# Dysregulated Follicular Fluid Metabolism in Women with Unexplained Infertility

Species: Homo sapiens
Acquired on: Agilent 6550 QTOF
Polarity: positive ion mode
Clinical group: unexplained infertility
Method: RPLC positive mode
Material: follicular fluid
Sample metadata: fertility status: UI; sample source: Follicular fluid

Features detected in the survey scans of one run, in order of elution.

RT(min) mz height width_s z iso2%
2.09 338.048 2.8e3 10 - -
2.09 296.064 1.7e3 10 - -
2.09 205.153 8.8e2 32 - -
2.11 243.182 7.7e3 10 - -
2.11 245.179 3.2e3 10 - -
2.11 241.153 2.0e3 28 - -
2.11 172.096 9.5e2 38 - -
2.16 191.997 5.3e3 29 - -
2.16 130.979 1.4e3 244 - -
2.16 118.992 1.1e3 102 - -
2.20 193.993 4.2e3 24 - -
2.20 125.096 3.9e3 31 - -
2.26 236.148 1.2e4 17 1 -
2.26 143.106 1.5e3 13 - -
2.26 148.113 1.3e3 16 - -
2.26 193.010 1.0e3 69 - -
2.26 113.963 8.5e2 194 - -
2.26 195.991 7.7e2 35 - -
2.26 155.116 7.2e2 35 - -
2.26 212.099 7.0e2 28 - -
2.26 345.201 7.0e2 21 - -
2.26 127.058 5.4e2 12 - -
2.26 264.137 3.3e2 29 - -
2.30 174.122 1.3e4 17 - -
2.30 188.127 9.7e3 15 - -
2.30 120.081 6.5e3 36 - -
2.30 183.098 3.2e3 27 - -
2.30 188.175 3.2e3 29 - -
2.30 204.132 2.6e3 17 - -
2.30 158.081 1.9e3 40 - -
2.30 170.082 1.7e3 41 - -
2.30 271.115 1.6e3 15 - -
2.30 102.054 1.5e3 22 - -
2.30 197.005 1.3e3 165 - -
2.30 276.143 1.2e3 17 - -
2.30 129.102 1.2e3 51 - -
2.30 252.143 1.0e3 29 - -
2.30 299.157 1.0e3 13 - -
2.30 361.194 9.5e2 26 - -
2.30 334.183 9.5e2 13 - -
2.30 192.121 8.4e2 23 - -
2.30 215.088 7.9e2 25 - -
2.30 129.065 7.1e2 25 - -
2.30 285.063 7.1e2 29 - -
2.30 222.111 7.0e2 25 - -
2.30 297.133 7.0e2 15 - -
2.30 266.158 4.4e2 17 - -
2.30 146.026 4.3e2 28 - -
2.30 235.201 4.2e2 13 - -
2.36 202.117 1.5e4 18 1 -
2.36 290.158 1.4e4 18 1 -
2.36 114.066 1.4e4 29 - -
2.36 175.118 7.8e3 36 - -
2.36 203.051 6.5e3 61 1 -
2.36 245.098 6.2e3 21 - -
2.36 130.049 6.1e3 33 - -
2.36 142.085 4.2e3 29 - -
2.36 131.117 3.7e3 30 - -
2.36 110.070 3.6e3 33 - -
2.36 116.107 3.6e3 18 - -
2.36 230.100 3.5e3 29 - -
2.36 183.110 3.0e3 18 - -
2.36 289.174 2.6e3 13 - -
2.36 147.077 2.3e3 24 - -
2.36 124.077 2.0e3 57 - -
2.36 109.075 2.0e3 54 - -
2.36 323.093 1.6e3 18 - -
2.36 137.061 1.5e3 22 - -
2.36 185.127 1.4e3 39 - -
2.36 337.125 1.3e3 29 - -
2.36 133.065 1.3e3 51 - -
2.36 282.121 1.2e3 30 - -
2.36 170.116 1.1e3 31 - -
2.36 178.085 1.1e3 58 - -
2.36 314.159 1.0e3 29 - -
2.36 200.094 8.8e2 23 - -
2.36 313.159 8.6e2 31 - -
2.36 219.025 8.5e2 49 - -
2.36 246.132 8.5e2 29 - -
2.36 227.131 8.0e2 39 - -
2.36 174.088 6.9e2 31 - -
2.36 206.137 6.7e2 21 - -
2.36 262.126 6.6e2 18 - -
2.36 309.129 6.3e2 25 - -
2.36 104.070 6.2e2 23 - -
2.36 315.145 5.9e2 24 - -
2.36 187.144 5.9e2 23 - -
2.36 226.111 5.6e2 21 - -
2.36 223.096 5.6e2 21 - -
2.36 129.054 5.5e2 24 - -
2.36 307.119 5.3e2 23 - -
2.36 249.059 5.2e2 61 - -
2.36 172.131 5.1e2 29 - -
2.36 315.012 5.0e2 103 - -
2.36 234.075 5.0e2 17 - -
2.36 325.137 4.8e2 13 - -
2.36 352.163 4.2e2 23 - -
2.44 286.127 4.7e3 20 - -
2.44 192.158 3.9e3 20 - -
2.44 134.061 1.7e3 24 - -
2.44 211.094 1.4e3 65 - -
2.44 127.085 1.2e3 20 - -
2.44 193.083 1.1e3 39 - -
2.44 216.123 9.9e2 29 - -
2.44 171.148 8.6e2 29 - -
2.44 274.164 7.6e2 26 - -
2.44 243.132 6.2e2 33 - -
2.44 214.142 5.5e2 25 - -
2.44 212.065 4.5e2 51 - -
2.44 342.138 3.4e2 23 - -
2.48 132.101 1.0e4 16 - -
2.48 215.125 2.5e3 18 - -
2.48 108.044 2.5e3 19 - -
2.48 136.061 2.2e3 33 - -
2.48 168.064 1.7e3 27 - -
2.48 189.099 1.6e3 23 - -
2.48 199.143 1.1e3 23 - -
2.48 172.074 1.1e3 33 - -
2.48 238.106 6.2e2 25 - -
2.48 251.100 5.5e2 25 - -
2.48 110.101 5.5e2 25 - -
2.48 232.152 5.4e2 23 - -
2.48 213.073 5.3e2 19 - -
2.48 253.141 5.3e2 18 - -
2.48 365.105 5.1e2 39 - -
2.48 304.174 4.7e2 23 - -
2.56 153.065 1.5e4 19 - -
2.56 136.039 1.2e4 19 1 -
2.56 154.049 1.0e4 19 1 -
2.56 218.174 8.0e3 23 1 -
2.56 194.116 6.6e3 54 - -
2.56 143.081 4.9e3 14 - -
2.56 245.159 4.3e3 14 1 -
2.56 229.097 4.1e3 39 - -
2.56 113.107 4.0e3 30 - -
2.56 156.075 3.7e3 33 - -
2.56 176.127 3.0e3 14 1 -
2.56 351.210 2.5e3 14 - -
2.56 231.111 2.5e3 36 - -
2.56 176.070 2.2e3 58 - -
2.56 153.126 2.1e3 30 - -
2.56 211.130 1.9e3 30 - -
2.56 194.080 1.6e3 42 - -
2.56 259.078 1.5e3 21 - -
2.56 149.068 1.5e3 16 - -
2.56 292.165 1.4e3 23 - -
2.56 193.086 1.4e3 30 - -
2.56 150.112 1.3e3 39 - -
2.56 150.076 1.2e3 29 - -
2.56 207.100 9.1e2 58 - -
2.56 249.115 8.3e2 36 - -
2.56 209.089 8.3e2 39 - -
2.56 124.040 8.2e2 58 - -
2.56 266.120 7.6e2 23 - -
2.56 161.097 7.5e2 32 - -
2.56 141.066 7.4e2 33 - -
2.56 162.054 7.2e2 61 - -
2.56 224.092 6.1e2 25 - -
2.56 184.133 6.0e2 25 - -
2.56 410.199 4.7e2 23 - -
2.64 100.075 8.7e3 21 - -
2.64 333.113 5.7e3 18 1 -
2.64 123.080 4.8e3 52 - -
2.64 200.127 4.1e3 19 - -
2.64 213.122 3.9e3 12 - -
2.64 230.138 3.6e3 18 - -
2.64 279.132 3.5e3 18 - -
2.64 114.127 3.4e3 23 - -
2.64 153.089 3.3e3 36 - -
2.64 256.114 3.0e3 16 - -
2.64 144.065 2.3e3 45 - -
2.64 156.101 2.2e3 35 - -
2.64 166.071 1.9e3 30 - -
2.64 112.076 1.8e3 54 - -
2.64 133.133 1.7e3 17 - -
2.64 167.105 1.7e3 45 - -
2.64 198.112 1.6e3 23 - -
2.64 287.243 1.5e3 12 - -
2.64 164.073 1.5e3 18 - -
2.64 182.116 1.5e3 30 - -
2.64 267.122 1.3e3 41 - -
2.64 251.159 1.2e3 16 - -
2.64 302.158 1.2e3 17 - -
2.64 209.117 1.1e3 29 - -
2.64 301.117 1.0e3 19 - -
2.64 152.051 1.0e3 19 - -
2.64 351.156 7.8e2 14 - -
2.64 281.146 7.6e2 25 - -
2.64 206.985 6.2e2 51 - -
2.64 311.145 6.1e2 29 - -
2.64 251.123 5.0e2 25 - -
2.64 195.036 3.9e2 57 - -
2.68 167.078 1.3e3 35 - -
2.68 125.986 4.9e2 33 - -
2.68 152.016 4.2e2 35 - -
2.68 310.757 3.6e2 34 - -
2.75 199.000 9.3e2 74 - -
2.75 168.102 7.2e2 52 - -
2.75 103.039 7.1e2 45 - -
2.75 291.081 5.2e2 16 - -
2.75 196.864 4.9e2 26 - -
2.75 151.039 4.7e2 55 - -
2.75 214.971 4.2e2 42 - -
2.80 253.127 1.9e3 16 - -
2.80 161.059 8.1e2 41 - -
2.80 106.066 6.1e2 29 - -
2.80 167.033 5.9e2 23 - -
2.80 172.017 5.8e2 54 - -
2.80 368.715 5.4e2 34 - -
2.80 161.038 5.1e2 54 - -
2.85 154.086 2.5e3 23 - -
2.85 132.888 6.2e2 54 - -
2.85 227.102 5.9e2 24 - -
2.85 192.075 5.3e2 19 - -
2.85 112.895 3.5e2 37 - -
2.90 127.036 1.4e3 19 - -
2.90 169.131 1.0e3 29 - -
2.90 115.039 1.0e3 20 - -
2.90 109.028 7.1e2 39 - -
2.90 142.982 4.1e2 26 - -
2.90 114.015 4.0e2 35 - -
2.90 426.675 3.5e2 49 - -
2.95 121.101 6.4e3 22 1 -
2.95 181.095 4.1e3 16 - -
2.95 133.085 3.5e3 22 - -
2.95 125.106 2.2e3 22 - -
2.95 316.174 1.8e3 23 - -
2.95 177.111 1.7e3 17 - -
2.95 233.078 1.6e3 22 - -
2.95 185.041 1.4e3 26 - -
2.95 155.081 1.3e3 13 - -
2.95 199.000 1.2e3 83 - -
2.95 184.097 1.1e3 31 - -
2.95 173.128 1.1e3 19 - -
2.95 263.137 9.3e2 39 - -
2.95 275.158 8.9e2 23 - -
2.95 142.049 8.7e2 45 - -
2.95 268.160 7.4e2 13 - -
2.95 180.101 7.1e2 52 - -
2.95 223.131 6.6e2 45 - -
2.95 240.179 6.3e2 17 - -
2.95 244.112 5.2e2 19 - -
2.95 208.095 4.9e2 13 - -
2.95 254.822 4.5e2 13 - -
2.95 267.076 4.5e2 13 - -
2.95 171.147 4.4e2 13 - -
3.01 142.122 5.0e3 48 - -
3.01 128.070 4.9e3 29 - -
3.01 318.189 3.9e3 13 - -
3.01 216.158 3.1e3 13 - -
3.01 186.112 3.0e3 28 - -
3.01 304.174 2.5e3 16 - -
3.01 269.159 2.3e3 10 - -
3.01 191.014 2.1e3 336 - -
3.01 183.103 1.5e3 12 - -
3.01 229.140 1.5e3 16 - -
3.01 190.142 1.4e3 26 - -
3.01 120.960 1.1e3 202 - -
3.01 236.127 9.1e2 13 - -
3.01 202.142 8.8e2 19 - -
3.01 300.146 8.1e2 26 - -
3.01 226.105 7.5e2 49 - -
3.01 223.094 7.4e2 19 - -
3.06 144.044 1.6e3 26 - -
3.06 187.012 8.2e2 12 - -
3.06 224.069 4.9e2 12 - -
3.12 142.064 7.5e3 19 - -
3.12 160.075 4.8e3 16 - -
3.12 134.060 2.7e3 25 - -
3.12 277.123 1.0e3 28 - -
3.12 140.050 8.7e2 55 - -
3.12 201.136 8.4e2 22 - -
3.12 349.161 6.2e2 22 - -
3.16 118.122 3.5e3 17 - -
3.16 269.125 2.9e3 19 - -
3.16 286.211 2.1e3 16 - -
3.16 285.099 9.8e2 15 - -
3.16 222.078 8.8e2 19 - -
3.22 166.083 1.0e4 15 1 -
3.22 445.288 3.6e3 12 - -
3.22 102.055 3.1e3 15 - -
3.22 528.231 2.6e3 12 - -
3.22 492.254 2.1e3 12 - -
3.22 530.228 1.9e3 12 - -
3.22 176.127 1.8e3 24 - -
3.22 182.057 8.7e2 15 - -
3.28 345.273 6.3e3 13 - -
3.28 186.148 2.3e3 28 - -
3.28 148.944 1.4e3 206 - -
3.32 439.327 2.7e3 9 1 44
3.32 189.991 4.1e2 63 - -
3.37 184.168 1.2e3 20 - -
3.37 192.158 9.8e2 20 - -
3.41 246.186 1.7e3 27 - -
3.41 139.085 7.5e2 30 - -
3.41 227.076 6.8e2 15 - -
3.47 262.164 2.7e3 20 1 -
3.47 254.822 6.4e2 21 - -
3.47 341.166 4.4e2 16 - -
3.47 146.994 4.2e2 13 - -
3.51 142.085 5.6e3 46 - -
3.51 424.676 4.6e2 26 - -
3.51 127.555 4.1e2 19 - -
3.51 206.986 3.3e2 15 - -
3.56 273.093 7.7e2 18 - -
3.56 217.154 5.8e2 36 - -
3.56 245.189 5.3e2 24 - -
3.56 257.041 5.2e2 33 - -
3.56 151.037 5.2e2 12 - -
3.56 130.122 3.5e2 15 - -
3.60 157.097 2.2e3 13 - -
3.60 165.064 1.9e3 19 - -
3.60 174.112 1.3e3 56 - -
3.60 158.095 7.1e2 10 - -
3.60 357.247 6.9e2 21 - -
3.60 132.044 6.0e2 21 - -
3.60 219.076 5.7e2 13 - -
3.60 325.120 5.4e2 25 - -
3.60 190.847 3.2e2 13 - -
3.60 190.930 3.0e2 13 - -
3.62 126.091 4.1e3 20 - -
3.62 202.108 3.7e3 27 - -
3.62 291.123 1.9e3 19 - -
3.62 319.162 1.2e3 39 - -
3.62 216.122 9.6e2 10 - -
3.62 180.066 5.5e2 26 - -
3.62 242.136 4.9e2 15 - -
3.62 285.142 4.7e2 15 - -
3.62 195.036 4.6e2 33 - -
3.62 146.026 4.1e2 18 - -
3.67 201.105 1.5e4 58 - -
3.67 169.094 1.7e3 17 - -
3.67 182.080 1.1e3 77 - -
3.67 148.051 8.7e2 18 - -
3.67 137.044 8.6e2 41 - -
3.67 153.053 6.4e2 22 - -
3.67 157.016 5.6e2 29 - -
3.67 219.137 5.2e2 21 - -
3.67 206.127 4.8e2 26 - -
3.67 277.059 4.5e2 24 - -
3.67 171.148 4.1e2 18 - -
3.72 316.174 4.2e3 28 1 -
3.72 127.122 2.3e3 12 - -
3.72 225.120 2.1e3 25 - -
3.72 168.110 1.3e3 25 - -
3.72 157.081 9.9e2 25 - -
3.72 172.058 7.2e2 38 - -
3.72 132.889 5.4e2 32 - -
3.72 219.025 4.7e2 25 - -
3.72 112.895 3.7e2 15 - -
3.79 166.085 5.0e3 23 - -
3.79 178.088 4.4e3 19 - -
3.79 116.069 3.2e3 41 - -
3.79 200.070 3.1e3 15 - -
3.79 201.072 2.8e3 27 - -
3.79 156.074 2.8e3 49 - -
3.79 199.094 1.4e3 18 - -
3.79 243.101 7.2e2 41 - -
3.79 260.113 6.9e2 17 - -
3.79 153.067 6.9e2 27 - -
3.79 240.157 5.9e2 11 - -
3.79 106.032 4.7e2 14 - -
3.79 148.094 4.0e2 25 - -
3.80 114.091 1.5e4 22 1 -
3.80 215.137 6.9e3 19 - -
3.80 130.049 6.4e3 51 - -
3.80 135.044 4.8e3 84 - -
3.80 229.096 3.4e3 33 - -
3.80 110.069 2.3e3 70 - -
3.80 176.070 1.7e3 79 - -
3.80 187.106 1.6e3 17 - -
3.80 357.211 1.5e3 15 - -
3.80 127.037 1.1e3 18 - -
3.80 198.147 8.5e2 57 - -
3.80 108.048 8.1e2 25 - -
3.80 154.049 7.5e2 53 - -
3.80 250.149 6.4e2 27 - -
3.80 233.079 6.2e2 41 - -
3.80 282.125 5.2e2 14 - -
3.80 125.985 5.0e2 21 - -
3.85 190.084 7.2e3 61 - -
3.85 109.065 6.9e3 21 - -
3.85 289.124 6.5e3 22 1 -
3.85 113.059 6.4e3 156 - -
3.85 227.137 4.5e3 21 - -
3.85 187.092 2.7e3 21 - -
3.85 131.117 2.2e3 66 - -
3.85 136.061 2.1e3 53 - -
3.85 269.158 1.5e3 18 - -
3.85 215.067 1.1e3 22 - -
3.85 206.081 5.7e2 27 - -
3.85 189.159 5.6e2 36 - -
3.85 221.080 5.3e2 25 - -
3.85 375.212 5.3e2 18 - -
3.85 315.132 4.8e2 19 - -
3.85 398.137 4.2e2 31 - -
3.92 175.074 3.9e3 25 - -
3.92 136.075 2.3e3 63 - -
3.92 183.147 2.3e3 22 - -
3.92 283.164 2.0e3 58 - -
